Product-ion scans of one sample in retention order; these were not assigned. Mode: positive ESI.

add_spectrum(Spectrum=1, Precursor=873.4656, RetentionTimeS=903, peaks=[(419.241,100),(437.253,72),(420.247,23),(438.253,23),(401.229,19),(221.078,4),(421.246,4),(349.198,4),(402.235,3),(439.263,3),(331.193,3)])

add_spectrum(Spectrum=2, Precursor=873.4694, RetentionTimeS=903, peaks=[(419.245,100),(437.251,59),(420.249,22),(438.258,20),(401.232,16),(421.249,5),(331.181,4),(402.230,4),(439.259,3),(221.084,2)])

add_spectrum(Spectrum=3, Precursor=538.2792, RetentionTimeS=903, peaks=[(95.049,100),(425.233,48),(313.179,30),(485.258,25),(331.195,20),(426.231,18),(373.196,14),(203.070,11),(221.083,11),(315.125,10),(257.113,9),(486.249,9),(391.221,8),(314.174,7),(397.251,6),(374.201,6),(113.061,6),(235.094,5),(425.369,5),(316.132,5),(109.066,5),(295.138,5)])

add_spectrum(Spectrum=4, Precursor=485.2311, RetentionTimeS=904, peaks=[(163.038,100),(95.049,35),(164.045,18),(303.195,15),(313.177,10),(181.051,9),(135.044,6),(67.054,5),(304.209,5),(203.073,4),(182.049,4),(313.240,4),(229.142,3),(117.031,3),(165.044,3),(301.182,3),(245.105,3),(136.066,3),(425.165,3),(316.177,3),(193.087,3)])

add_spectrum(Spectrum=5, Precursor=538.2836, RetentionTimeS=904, peaks=[(95.049,100),(425.230,65),(313.180,37),(485.254,33),(221.074,25),(203.070,21),(426.228,20),(331.184,18),(486.247,15),(373.209,12),(315.117,9),(486.344,8),(467.337,7),(67.052,7),(357.203,7),(96.051,7),(407.243,7),(397.233,6),(487.301,6),(217.090,6),(163.037,6),(427.228,6)])

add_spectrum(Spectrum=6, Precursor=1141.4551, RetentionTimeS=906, peaks=[(571.253,100),(572.256,31),(163.039,16),(553.246,10),(573.255,7),(391.212,5),(554.246,4)])

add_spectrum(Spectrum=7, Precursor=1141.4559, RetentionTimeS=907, peaks=[(571.254,100),(572.255,32),(163.038,17),(553.241,12),(573.257,7),(391.213,5),(554.251,4)])

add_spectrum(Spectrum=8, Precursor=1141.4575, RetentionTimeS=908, peaks=[(571.253,100),(572.255,30),(163.041,13),(553.242,11),(573.254,5),(391.208,4),(554.236,3)])

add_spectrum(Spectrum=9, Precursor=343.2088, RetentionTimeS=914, peaks=[(227.140,100),(175.113,93),(185.094,48),(213.130,41),(95.086,24),(171.078,22),(228.151,21),(283.205,19),(173.098,17),(201.129,16),(174.103,14),(199.114,11),(161.097,9),(69.071,9),(160.084,8),(176.121,7),(159.085,7),(241.188,6),(202.129,6),(109.102,5),(214.135,5),(241.156,5)])

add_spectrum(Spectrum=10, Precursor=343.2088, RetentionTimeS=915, peaks=[(175.111,100),(227.145,88),(185.095,87),(95.085,54),(213.128,45),(173.096,38),(283.205,32),(228.145,31),(69.069,25),(171.083,25),(201.126,23),(176.119,18),(109.103,15),(187.104,14),(186.100,12),(199.113,10),(161.095,10),(159.078,9),(172.086,9),(214.135,9),(174.103,9),(215.143,8)])

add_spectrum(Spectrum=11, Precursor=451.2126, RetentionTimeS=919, peaks=[(373.204,100),(221.082,82),(313.176,73),(331.189,51),(257.117,29),(207.066,27),(203.071,25),(314.179,24),(391.221,23),(374.204,21),(222.087,15),(247.098,13),(109.100,11),(233.079,10),(285.180,9),(332.207,9),(235.094,9),(249.121,8),(245.112,8),(201.051,8),(295.165,7),(189.047,7)])

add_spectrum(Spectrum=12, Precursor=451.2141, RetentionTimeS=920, peaks=[(373.203,100),(313.181,81),(221.081,67),(331.190,36),(374.208,25),(203.070,21),(391.210,15),(257.120,15),(314.187,14),(222.084,11),(205.088,11),(247.094,9),(207.064,9),(295.171,8),(271.172,7),(219.069,7),(229.091,6),(243.105,6),(433.219,6),(332.195,6),(375.204,6),(233.083,6)])

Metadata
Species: Eremophila papillata
Mass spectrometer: micrOTOF-Q II
Sample: setting: eremean; phylogenetic clade: h14; material: leaf extract
Dataset: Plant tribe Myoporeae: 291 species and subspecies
